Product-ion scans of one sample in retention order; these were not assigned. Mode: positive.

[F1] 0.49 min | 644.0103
mass/charge,Intensity (%)
164.9218,21
176.0661,24
188.0749,7
203.0540,16
210.0512,10
226.0414,12
431.9196,7
462.9840,9
531.9525,7
644.0094,100

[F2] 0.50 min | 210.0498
mass/charge,Intensity (%)
78.9930,30
83.0204,39
84.9606,100
86.0959,97
100.9918,31
132.1039,50
149.0204,95
154.1220,32
157.9982,38
174.0571,43

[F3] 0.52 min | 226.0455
mass/charge,Intensity (%)
86.0991,9
87.0985,8
90.9767,8
98.9755,11
120.0799,44
132.0985,8
175.9987,8
191.0709,10
200.1412,12
226.0440,100

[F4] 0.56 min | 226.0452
mass/charge,Intensity (%)
84.9586,22
86.0957,11
111.0624,10
117.9925,14
120.0797,87
121.0841,10
149.0586,13
160.9694,12
166.0863,57
226.0453,100

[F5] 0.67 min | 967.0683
mass/charge,Intensity (%)
211.0549,7
300.8798,7
321.9347,16
341.9337,7
383.1189,6
676.0082,6
753.1497,7
922.0119,100
923.0098,20
924.0075,8

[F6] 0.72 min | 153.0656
mass/charge,Intensity (%)
80.9911,7
95.0202,12
95.0850,7
107.9439,7
110.9755,7
120.0014,6
133.9326,11
135.9948,9
153.0632,100

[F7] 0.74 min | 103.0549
mass/charge,Intensity (%)
84.9601,21
88.0254,9
103.0534,100

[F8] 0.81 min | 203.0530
mass/charge,Intensity (%)
84.9627,54
90.9507,22
97.9658,29
113.9562,20
132.9686,19
136.9532,59
159.9685,100
163.0027,21
178.9756,23
179.0099,21

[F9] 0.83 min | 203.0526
mass/charge,Intensity (%)
86.0952,34
97.9684,35
113.9623,42
118.9426,32
125.9867,30
136.9521,28
141.9597,35
159.9694,42
163.0259,32
203.0504,100

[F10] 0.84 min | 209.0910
mass/charge,Intensity (%)
80.9965,23
88.0379,21
94.0640,35
104.0493,19
132.0418,19
145.0166,29
146.0621,52
174.0566,44
184.0163,20
192.0698,100

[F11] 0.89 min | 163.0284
mass/charge,Intensity (%)
83.0469,12
84.9596,33
102.0899,10
115.9634,12
117.0581,9
120.0805,100
127.0422,13
131.0474,19
137.0265,10
144.9955,16

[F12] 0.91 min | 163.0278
mass/charge,Intensity (%)
84.9586,100
117.0528,11
117.9754,14
118.9421,16
120.0818,97
123.0435,13
131.0513,12
143.9956,11
150.0614,11
153.9538,12

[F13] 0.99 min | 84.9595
mass/charge,Intensity (%)
83.9541,6
84.0428,16
84.0746,18
84.9594,100

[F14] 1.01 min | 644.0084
mass/charge,Intensity (%)
161.0157,14
166.0870,12
203.0614,14
365.0052,11
370.7967,12
498.0586,11
532.0422,11
560.2506,14
617.9876,11
644.0148,100

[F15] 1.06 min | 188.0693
mass/charge,Intensity (%)
84.9596,36
116.9518,21
120.9844,13
128.0746,12
131.0014,12
131.9819,11
133.0169,13
136.9457,12
146.0624,27
188.0681,100

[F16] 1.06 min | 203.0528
mass/charge,Intensity (%)
113.9652,24
118.9429,33
136.9568,14
141.9589,29
143.9597,15
159.9719,21
163.0322,15
178.9749,18
186.9629,13
188.0697,100

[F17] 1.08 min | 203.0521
mass/charge,Intensity (%)
84.9590,50
97.9689,30
113.9610,19
118.9422,44
136.9512,20
141.9589,28
146.0598,32
159.9697,42
188.0703,100
203.0553,22

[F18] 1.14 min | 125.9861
mass/charge,Intensity (%)
84.9595,100
88.9319,4
102.9719,14
105.0431,14
106.9357,7
125.9877,7

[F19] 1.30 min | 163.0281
mass/charge,Intensity (%)
84.9587,100
97.0270,12
98.9875,24
120.0814,19
130.0328,13
145.0168,23
145.9928,10
146.8301,11
147.0201,10
163.0314,25

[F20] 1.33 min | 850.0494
mass/charge,Intensity (%)
166.0292,16
257.9751,15
326.0812,11
451.9475,12
624.9614,15
634.6295,12
655.9703,12
808.0083,100
809.0058,17
850.0382,44

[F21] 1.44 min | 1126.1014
mass/charge,Intensity (%)
118.0667,6
143.0739,6
146.0608,8
147.0615,8
188.0700,84
189.0734,12
205.0980,100
206.1007,7
922.0203,32
923.0170,21

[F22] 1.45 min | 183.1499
mass/charge,Intensity (%)
90.9473,14
97.9692,60
113.9649,46
126.0942,10
131.9758,19
141.9589,100
142.9580,12
159.9685,54
160.9745,8
183.1498,15

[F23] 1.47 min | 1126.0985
mass/charge,Intensity (%)
132.0788,4
144.0815,5
146.0578,10
188.0702,73
189.0709,6
205.0971,100
206.0975,10
678.9882,4
922.0084,28
943.9846,5

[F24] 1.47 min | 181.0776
mass/charge,Intensity (%)
91.0774,8
97.9683,55
113.9635,22
131.9735,20
141.9581,30
156.1353,13
157.9780,14
158.9054,9
159.9689,100
177.9783,9

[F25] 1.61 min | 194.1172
mass/charge,Intensity (%)
96.0316,9
120.0472,11
126.9299,11
131.9416,12
135.0432,27
138.0663,15
148.9756,11
156.9877,11
174.9941,10
194.1154,100

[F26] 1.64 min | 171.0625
mass/charge,Intensity (%)
84.9599,32
110.0684,12
110.9762,19
115.0540,26
125.9887,12
130.0701,20
144.9971,14
146.0359,13
162.0605,14
171.0619,100

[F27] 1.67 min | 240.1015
mass/charge,Intensity (%)
117.0008,13
157.0608,13
157.0852,24
177.0551,15
196.1098,14
198.9513,16
200.0224,17
212.1076,16
222.1099,16
240.0994,100

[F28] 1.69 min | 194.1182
mass/charge,Intensity (%)
89.0585,12
100.9958,15
117.0898,14
120.0492,14
133.1032,14
135.0415,26
136.0493,16
142.0846,20
154.1277,12
194.1143,100

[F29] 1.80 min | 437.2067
mass/charge,Intensity (%)
144.0819,34
157.0834,32
173.0477,51
191.0588,100
209.0727,87
277.1378,30
303.1134,69
307.1337,64
321.1178,75
323.1295,38

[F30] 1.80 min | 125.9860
mass/charge,Intensity (%)
84.9599,100
87.0284,21
91.0221,18
105.0407,17
110.0337,16
112.0182,13
114.0484,23
115.0057,13

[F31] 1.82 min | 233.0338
mass/charge,Intensity (%)
85.0311,87
116.9607,33
131.9662,34
144.9837,33
170.0647,55
173.0794,38
187.0083,100
188.0730,55
191.0545,74
207.0352,65

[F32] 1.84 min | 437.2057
mass/charge,Intensity (%)
133.0136,19
171.0326,22
173.0507,35
188.0696,31
191.0588,53
209.0688,40
303.1131,27
321.1217,100
322.1217,22
437.1996,20

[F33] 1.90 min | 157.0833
mass/charge,Intensity (%)
86.9763,7
87.0929,7
105.0377,6
112.1125,18
115.0531,8
130.0663,16
132.0786,34
142.0654,9
146.9611,7
157.0826,100

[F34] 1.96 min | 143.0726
mass/charge,Intensity (%)
97.8729,3
98.9732,4
99.0260,3
102.0927,6
113.9612,7
115.0528,22
116.0490,10
117.0665,9
141.0509,3
143.0719,100

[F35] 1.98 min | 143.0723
mass/charge,Intensity (%)
84.9578,5
99.9876,3
106.9411,4
113.9626,7
115.0534,27
116.0589,9
117.0590,5
120.0315,6
131.9792,4
143.0725,100

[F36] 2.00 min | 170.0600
mass/charge,Intensity (%)
83.0846,11
84.9583,22
115.0522,20
124.0763,10
124.1095,12
127.0559,16
142.0624,18
143.0700,11
159.0070,12
170.0616,100

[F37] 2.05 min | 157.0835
mass/charge,Intensity (%)
95.0804,7
98.0675,7
106.0089,6
109.1035,7
112.1093,22
127.0359,8
131.0037,6
132.0826,6
141.0275,8
157.0854,100

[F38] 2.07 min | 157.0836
mass/charge,Intensity (%)
83.0617,10
84.0818,9
87.0932,7
98.0315,9
114.9586,8
121.0983,6
125.0017,6
132.9952,9
146.0641,7
157.0853,100

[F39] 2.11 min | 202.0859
mass/charge,Intensity (%)
84.9568,11
113.9632,15
114.0905,16
136.9637,12
141.1040,29
141.9584,10
146.0617,26
156.0762,38
184.0764,43
202.0863,100

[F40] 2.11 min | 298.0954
mass/charge,Intensity (%)
132.0538,8
136.0617,100
186.0479,7
188.0418,8
194.9575,7
223.0064,7
251.0484,8
269.9872,8
279.2303,7
282.1854,12

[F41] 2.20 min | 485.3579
mass/charge,Intensity (%)
124.0834,11
184.1736,14
204.1142,10
229.9456,10
251.0578,12
300.9638,12
358.9198,10
383.0605,12
444.1892,11
485.3586,100

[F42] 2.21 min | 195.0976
mass/charge,Intensity (%)
104.0574,19
121.0258,25
125.9644,33
134.9292,15
135.0417,18
138.0690,38
148.9783,21
155.1058,11
170.9917,27
195.0959,100

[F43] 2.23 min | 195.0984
mass/charge,Intensity (%)
89.0608,16
115.0776,13
117.0945,13
118.0944,14
135.0430,73
138.0580,13
139.1210,15
159.0849,17
176.0238,33
195.0975,100

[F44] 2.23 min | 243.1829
mass/charge,Intensity (%)
83.0467,14
85.0280,100
102.0948,8
141.9616,15
144.1028,9
145.0513,13
185.0810,83
202.1004,10
215.1499,9
243.1833,67

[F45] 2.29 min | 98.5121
mass/charge,Intensity (%)
77.0148,12
87.0035,100
88.0235,6
96.0097,28

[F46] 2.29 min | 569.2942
mass/charge,Intensity (%)
129.1017,47
209.0916,13
245.9932,11
286.1329,16
293.0547,10
307.1814,10
413.2166,13
440.2170,23
453.0280,11
569.2930,100

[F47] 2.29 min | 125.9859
mass/charge,Intensity (%)
80.9927,17
84.9596,100
96.0322,15
107.0629,16
109.0990,15
111.9953,20
114.0437,16

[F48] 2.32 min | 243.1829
mass/charge,Intensity (%)
85.0270,9
95.0879,3
102.0913,40
103.0944,3
123.1161,20
128.1046,4
159.9691,5
185.9857,3
201.0448,3
243.1835,100

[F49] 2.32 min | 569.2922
mass/charge,Intensity (%)
129.1004,37
195.1128,20
241.1139,11
259.1302,12
386.9440,10
412.2198,11
440.2156,41
441.2146,11
519.4524,11
569.2941,100

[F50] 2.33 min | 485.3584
mass/charge,Intensity (%)
84.0813,20
102.0936,22
184.1718,18
202.9567,21
273.0166,20
302.1973,17
379.9068,18
398.8835,21
435.6779,16
485.3585,100

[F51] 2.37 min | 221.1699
mass/charge,Intensity (%)
84.0790,15
100.9884,16
102.0928,31
123.1174,19
124.1198,15
135.0452,22
140.1408,27
162.0956,15
204.0870,20
221.1689,100

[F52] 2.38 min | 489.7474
mass/charge,Intensity (%)
130.0632,16
170.0814,16
186.8986,16
291.8950,21
383.9881,16
393.1035,16
425.2348,17
433.1154,16
440.7613,16
489.7490,100

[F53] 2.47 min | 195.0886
mass/charge,Intensity (%)
116.9283,3
123.0408,5
134.9655,3
135.0426,11
138.0639,41
139.0692,4
151.0391,3
159.0827,3
176.0687,3
195.0880,100

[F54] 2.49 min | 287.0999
mass/charge,Intensity (%)
95.0621,13
144.1050,13
146.1177,12
163.0079,25
181.0207,24
201.0441,10
227.0260,17
246.0531,10
270.0750,12
287.1024,100

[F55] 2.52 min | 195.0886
mass/charge,Intensity (%)
79.0516,9
98.1080,9
106.9948,10
131.9498,9
135.0405,9
138.0635,24
142.0482,9
154.1282,12
171.0405,9
195.0897,100

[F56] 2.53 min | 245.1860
mass/charge,Intensity (%)
85.0300,17
86.0956,100
101.0590,16
112.0477,19
133.0987,18
143.9988,15
199.1886,21
210.1244,15
217.0451,20
220.0431,16

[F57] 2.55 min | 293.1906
mass/charge,Intensity (%)
77.0663,8
81.0716,8
102.0904,38
123.1162,28
181.0137,8
193.1375,100
202.1075,60
233.0728,10
251.0883,8
293.1925,44

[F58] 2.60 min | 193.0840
mass/charge,Intensity (%)
82.9371,26
92.9589,27
120.9683,34
135.0426,100
138.8302,27
148.1091,27
150.0140,28
164.0710,42
190.9520,29
193.0811,46

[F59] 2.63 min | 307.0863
mass/charge,Intensity (%)
124.0885,11
163.0031,24
165.9960,12
186.0349,12
189.9590,8
215.0796,12
245.1929,12
280.9991,29
289.1119,9
307.0877,100

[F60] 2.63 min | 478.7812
mass/charge,Intensity (%)
199.0280,10
202.1073,9
274.1866,9
373.0592,10
384.7680,100
385.2730,70
385.7363,10
385.7822,12
437.5337,11
467.8952,12

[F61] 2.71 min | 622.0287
mass/charge,Intensity (%)
243.9393,9
245.9380,6
246.9187,7
254.9199,6
274.9303,8
290.9313,6
475.9941,10
540.0157,17
558.0253,7
622.0304,100

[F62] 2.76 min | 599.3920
mass/charge,Intensity (%)
184.1711,30
255.1612,13
301.0703,20
325.2280,14
335.0648,11
472.0305,10
481.0246,12
539.0670,11
551.2494,11
599.3917,100

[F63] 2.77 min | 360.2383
mass/charge,Intensity (%)
123.1194,18
143.0932,4
146.1163,48
172.1325,6
283.9458,4
289.6819,4
301.0745,37
302.0794,14
303.0696,4
360.2368,100

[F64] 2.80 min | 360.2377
mass/charge,Intensity (%)
123.1108,23
146.0652,14
146.1156,44
206.0325,14
301.0761,100
302.0736,24
323.0576,18
339.2316,15
342.1552,14
360.2362,83

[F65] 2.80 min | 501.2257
mass/charge,Intensity (%)
201.1242,12
220.1341,9
223.1073,15
223.1446,100
227.1375,10
229.1182,10
300.1893,9
301.0732,85
303.0706,22
338.9977,13

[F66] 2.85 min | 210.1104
mass/charge,Intensity (%)
125.9865,14
136.0183,12
137.0292,17
150.9350,12
150.9784,13
172.0240,15
179.0651,19
179.1083,12
197.0333,20
210.1101,100

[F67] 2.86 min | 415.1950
mass/charge,Intensity (%)
86.0960,96
110.0724,33
123.1153,26
132.1012,100
159.0896,26
173.1290,27
216.1178,30
219.1336,85
324.1447,67
406.1885,66

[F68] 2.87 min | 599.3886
mass/charge,Intensity (%)
102.0911,40
184.1708,12
185.0376,9
216.1187,12
228.1376,11
302.1935,10
326.8671,9
353.0658,8
385.2782,14
599.3868,100

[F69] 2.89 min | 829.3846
mass/charge,Intensity (%)
169.0954,24
187.0844,20
306.1254,40
435.1760,28
447.8956,22
660.3252,22
667.9045,20
677.4265,22
698.7665,23
829.3828,100

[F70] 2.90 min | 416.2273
mass/charge,Intensity (%)
86.0973,7
123.1152,14
132.1018,8
159.0658,15
202.1084,25
216.1248,31
219.1361,6
242.1361,7
306.1273,6
416.2301,100

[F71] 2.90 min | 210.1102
mass/charge,Intensity (%)
106.0642,11
126.9998,16
135.0379,10
150.0625,12
151.0738,12
183.1473,15
186.9678,12
189.0523,11
191.1165,12
210.1119,100

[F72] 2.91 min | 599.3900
mass/charge,Intensity (%)
102.0920,27
123.1155,9
216.1219,16
217.1189,9
298.2015,16
340.0358,11
385.2713,12
519.4932,10
580.5308,10
599.3915,100

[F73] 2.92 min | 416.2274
mass/charge,Intensity (%)
86.0974,5
123.1172,12
132.1026,5
145.0531,10
162.0740,4
202.0773,7
202.1066,55
216.1221,23
228.1227,6
416.2275,100

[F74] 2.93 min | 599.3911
mass/charge,Intensity (%)
83.0253,17
129.0964,18
191.0883,17
202.1153,18
219.0890,15
257.0000,14
404.9778,16
451.0367,16
570.9128,17
599.3941,100

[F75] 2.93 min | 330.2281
mass/charge,Intensity (%)
81.0690,14
102.0920,100
123.1144,48
192.0264,15
193.1310,25
221.9725,15
222.1311,15
260.9955,22
268.0572,19
272.0940,16

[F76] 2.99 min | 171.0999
mass/charge,Intensity (%)
77.0044,12
91.0550,11
119.0013,11
131.9508,12
152.9506,11
153.0718,10
155.1024,10
157.0871,17
165.0062,11
171.0986,100

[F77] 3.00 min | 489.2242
mass/charge,Intensity (%)
104.1124,70
113.0706,61
120.0793,99
217.0823,74
263.1418,100
366.9969,63
403.0883,75
446.0663,64
465.4278,73
478.4535,65

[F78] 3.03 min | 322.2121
mass/charge,Intensity (%)
102.0937,15
146.1186,26
193.1346,27
209.1124,17
215.1469,44
265.2455,14
289.1811,16
290.7024,15
293.1169,15
322.2096,100

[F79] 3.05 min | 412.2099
mass/charge,Intensity (%)
86.0955,16
104.0808,15
104.1093,20
110.0754,14
124.9963,30
184.0712,89
244.1124,15
260.9927,16
338.2068,15
412.2119,100

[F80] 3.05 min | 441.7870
mass/charge,Intensity (%)
84.0816,11
102.0913,19
123.1158,11
169.1061,9
202.1040,9
216.1241,14
244.9785,9
284.1927,9
299.1402,17
441.7879,100

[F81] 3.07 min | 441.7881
mass/charge,Intensity (%)
80.9511,13
102.0903,28
123.1136,16
146.8187,13
152.0731,13
216.1273,18
299.1378,27
334.7458,14
364.0302,13
441.7885,100

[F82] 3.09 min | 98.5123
mass/charge,Intensity (%)
77.0039,15
77.9988,25
87.0055,100
96.0092,25

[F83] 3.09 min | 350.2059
mass/charge,Intensity (%)
123.1179,23
140.1421,16
143.0956,77
202.1095,59
203.1143,13
216.1239,29
243.1477,49
245.1590,13
250.1566,72
350.2091,100

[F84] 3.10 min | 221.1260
mass/charge,Intensity (%)
105.9613,13
107.0500,15
121.9939,16
149.0189,36
153.0220,13
163.0760,20
178.1172,15
178.9771,13
194.1189,34
221.1279,100

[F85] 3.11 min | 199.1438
mass/charge,Intensity (%)
89.9370,14
128.9462,17
134.0505,14
139.0391,15
141.9579,32
164.0611,16
172.1311,100
181.1232,15
182.1197,18
199.1473,62

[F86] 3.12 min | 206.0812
mass/charge,Intensity (%)
118.0645,18
130.0656,87
132.0800,17
144.0798,9
146.0614,26
160.0750,43
163.1176,12
170.0575,25
188.0711,97
206.0825,100

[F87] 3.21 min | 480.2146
mass/charge,Intensity (%)
152.0668,13
183.0652,11
225.0987,11
267.1161,18
285.1248,18
287.1226,13
349.0697,10
357.1572,14
435.1891,14
480.2140,100

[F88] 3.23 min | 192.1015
mass/charge,Intensity (%)
79.0559,11
121.0505,12
131.0298,10
132.0777,12
144.9974,11
149.9218,14
151.0426,10
153.0750,16
160.0486,15
192.1001,100

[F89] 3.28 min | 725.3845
mass/charge,Intensity (%)
159.0890,10
335.1895,7
480.7346,10
508.3051,10
524.2634,11
524.7616,10
594.2806,7
645.3599,9
660.3339,8
725.3822,100

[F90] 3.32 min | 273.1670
mass/charge,Intensity (%)
123.1190,7
147.1149,9
148.9846,8
154.0956,7
164.9991,10
193.1374,8
237.1203,7
239.0931,19
271.1122,11
273.1680,100

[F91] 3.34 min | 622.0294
mass/charge,Intensity (%)
86.0964,16
132.1029,6
227.9269,6
229.9184,7
247.9353,5
285.9496,6
349.9617,6
371.9647,7
540.0010,9
622.0280,100

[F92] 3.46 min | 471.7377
mass/charge,Intensity (%)
86.0967,100
87.1004,7
110.0706,22
132.1013,38
169.0756,9
245.1900,9
296.1495,11
306.1220,10
324.1430,9
341.1449,7

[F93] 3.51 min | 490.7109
mass/charge,Intensity (%)
86.0955,16
124.9911,12
159.0916,14
169.0774,10
323.9958,12
333.1788,10
379.4359,12
411.1464,12
425.1559,14
490.7124,100

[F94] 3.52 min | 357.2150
mass/charge,Intensity (%)
115.0398,11
123.1162,30
143.0938,20
159.0629,16
202.1079,34
216.1227,45
217.1260,15
242.1388,12
250.1531,88
357.2154,100

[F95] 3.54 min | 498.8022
mass/charge,Intensity (%)
154.1276,26
216.1219,45
269.0276,22
285.6884,25
311.0367,22
312.0109,27
359.8090,21
392.2399,43
436.9623,26
498.8057,100

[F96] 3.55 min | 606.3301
mass/charge,Intensity (%)
86.0976,16
159.0929,10
245.1857,9
361.6916,7
379.2553,7
407.2587,10
475.7337,7
532.2820,7
541.2860,7
606.3306,100

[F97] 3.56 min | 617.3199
mass/charge,Intensity (%)
106.0514,49
132.0896,43
233.0799,40
267.1538,100
289.9405,41
481.9608,38
504.9423,38
518.8848,38
547.7582,37
617.3197,100

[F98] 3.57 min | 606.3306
mass/charge,Intensity (%)
86.0969,18
159.0914,17
407.2509,11
484.2425,13
531.7759,7
532.2841,8
532.7794,7
540.7830,11
541.2838,8
606.3297,100

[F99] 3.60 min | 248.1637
mass/charge,Intensity (%)
82.0412,11
84.0828,22
84.9605,9
124.0858,12
193.1185,17
195.0314,17
214.0540,12
221.0469,10
227.0608,12
248.1644,100

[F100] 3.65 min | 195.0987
mass/charge,Intensity (%)
108.0552,21
113.9630,23
135.0450,62
135.1146,22
137.0926,20
139.0395,21
154.1208,51
177.0070,19
188.0476,21
195.0978,100

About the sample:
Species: Homo sapiens
MS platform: maXis 4G
Preparation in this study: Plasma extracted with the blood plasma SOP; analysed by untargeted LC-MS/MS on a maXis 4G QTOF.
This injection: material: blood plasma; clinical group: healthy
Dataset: Nobel twin study blood plasma
Tags: blood, serum, twins, NAFLD, Cirrhosis
Repository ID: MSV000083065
